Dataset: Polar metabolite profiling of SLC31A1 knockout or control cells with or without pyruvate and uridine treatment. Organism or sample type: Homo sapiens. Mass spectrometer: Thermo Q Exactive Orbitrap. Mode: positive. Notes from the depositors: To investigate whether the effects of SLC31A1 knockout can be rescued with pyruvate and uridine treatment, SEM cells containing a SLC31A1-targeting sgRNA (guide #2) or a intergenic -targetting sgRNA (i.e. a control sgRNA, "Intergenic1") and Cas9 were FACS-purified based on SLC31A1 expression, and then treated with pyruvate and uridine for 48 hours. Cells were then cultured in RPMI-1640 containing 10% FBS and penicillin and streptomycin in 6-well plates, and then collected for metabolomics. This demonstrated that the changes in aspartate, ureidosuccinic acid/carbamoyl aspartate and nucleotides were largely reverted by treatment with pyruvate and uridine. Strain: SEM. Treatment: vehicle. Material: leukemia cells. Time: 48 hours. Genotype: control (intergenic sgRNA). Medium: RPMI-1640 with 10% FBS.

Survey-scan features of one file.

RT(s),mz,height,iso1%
1045,120.972,2.9e4,-
1046,296.925,1.1e5,-
1046,378.873,6.1e4,-
1046,266.914,3.7e4,-
1048,161.050,1.5e5,-
1048,186.944,1.4e5,17
1048,164.930,8.0e4,-
1048,422.865,6.4e4,-
1048,184.920,5.3e4,-
1048,202.933,5.0e4,-
1048,400.855,4.1e4,-
1048,300.896,3.6e4,-
1048,203.956,2.9e4,-
1049,362.897,6.3e4,-
1049,218.949,6.3e4,-
1049,119.040,4.2e4,-
1051,191.128,1.4e5,-
1051,464.842,6.5e4,-
1051,356.854,5.2e4,-
1051,208.154,4.3e4,-
1051,266.897,4.1e4,-
1051,396.846,3.9e4,-
1051,268.893,2.8e4,-
1054,142.123,3.0e4,-
1057,136.022,4.6e4,-
1059,140.971,3.0e5,-
1065,286.928,2.0e5,-
1065,234.824,1.7e5,-
1065,226.936,1.2e5,-
1066,84.963,3.8e5,-
1066,226.904,1.5e5,-
1068,170.950,3.9e5,-
1068,812.298,3.2e5,70
1068,770.305,3.2e5,-
1068,969.771,3.0e5,-
1068,854.787,2.0e5,-
1068,781.296,1.8e5,-
1068,675.332,1.8e5,-
1068,275.029,1.6e5,-
1068,213.110,1.4e5,-
1068,210.943,1.3e5,-
1069,292.876,4.2e5,-
1069,802.777,3.7e5,-
1069,813.770,3.5e5,-
1069,711.750,3.3e5,-
1069,771.776,3.2e5,-
1069,801.808,3.2e5,-
1069,886.758,3.1e5,-
1069,526.831,2.7e5,-
1069,315.935,2.5e5,-
1069,888.733,2.5e5,-
1069,235.011,2.0e5,-
1069,199.181,1.1e5,-
1069,169.003,1.0e5,-
1070,729.788,4.0e5,-
1070,728.317,3.6e5,-
1070,970.740,3.3e5,-
1070,870.694,3.3e5,-
1070,645.806,3.2e5,-
1070,111.055,3.1e5,-
1070,572.848,2.6e5,-
1070,941.710,2.3e5,-
1070,72.758,2.2e5,-
1070,70.315,2.1e5,-
1070,123.055,1.9e5,-
1070,208.933,1.6e5,-
1070,843.796,1.6e5,-
1070,98.309,1.4e5,-
1070,532.833,1.4e5,-
1070,70.754,1.4e5,-
1070,77.642,1.3e5,-
1070,82.089,1.1e5,-
1072,250.949,4.1e5,-
1072,667.790,4.0e5,-
1072,541.820,4.0e5,-
1072,910.716,3.9e5,-
1072,128.969,3.9e5,-
1072,677.806,3.8e5,-
1072,687.795,3.6e5,-
1072,855.757,2.9e5,-
1072,709.777,2.8e5,-
1072,939.745,2.6e5,-
1072,426.866,2.6e5,-
1072,302.904,2.1e5,-
1072,876.270,2.0e5,-
1072,824.760,1.9e5,-
1072,697.315,1.8e5,-
1072,885.287,1.8e5,-
1072,550.870,1.7e5,-
1072,801.307,1.7e5,-
1072,75.200,1.7e5,-
1072,528.851,1.6e5,-
1072,740.811,1.6e5,-
1072,980.261,1.5e5,-
1072,253.931,1.4e5,-
1072,292.907,1.3e5,-
1072,340.713,1.3e5,-
1072,435.854,1.2e5,-
1072,73.196,1.2e5,-
1072,100.752,1.0e5,-
